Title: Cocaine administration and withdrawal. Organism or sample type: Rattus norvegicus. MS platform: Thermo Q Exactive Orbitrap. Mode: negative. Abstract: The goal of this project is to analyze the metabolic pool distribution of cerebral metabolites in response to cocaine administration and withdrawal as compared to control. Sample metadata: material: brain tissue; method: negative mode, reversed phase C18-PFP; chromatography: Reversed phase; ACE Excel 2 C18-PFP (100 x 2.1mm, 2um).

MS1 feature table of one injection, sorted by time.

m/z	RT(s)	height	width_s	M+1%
221.2	304	2.2e6	2	15
269.2	304	2.6e5	3	-
197.2	304	1.7e5	2	14
255.2	304	1.6e5	2	15
277.1	305	5.6e5	2	18
249.2	306	2.2e5	2	18
271.3	307	1.5e6	2	16
315.3	307	5.1e4	2	-
241.2	307	2.5e5	2	16
293.2	307	4.9e4	5	-
659.3	308	2.5e5	2	30
681.3	308	8.5e4	2	32
317.2	308	2.6e5	2	20
295.3	308	1.8e5	3	24
635.3	308	1.3e6	2	26
657.3	308	2.2e5	2	23
391.3	309	2.2e5	2	39
223.1	310	2.3e6	2	18
247.2	310	1.3e7	2	18
211.2	310	3.2e5	2	15
363.2	310	1.5e5	4	16
199.2	310	1.5e6	2	14
661.3	310	1.0e6	2	24
297.3	310	8.1e5	2	19
683.2	310	1.4e5	2	31
363.3	310	1.0e5	2	24
330.2	311	1.2e5	2	-
285.3	311	1.2e5	2	-
445.2	311	7.1e4	2	34
842.1	312	7.6e4	9	64
397.2	312	7.2e4	2	-
784.8	312	5.1e4	6	-
763.2	313	6.2e5	9	42
261.2	313	1.2e5	2	21
225.2	313	1.1e7	2	15
450.8	313	1.3e5	2	-
286.2	313	8.7e4	2	-
265.2	313	8.0e4	2	-
457.4	313	6.6e4	2	-
297.3	314	1.2e6	2	-
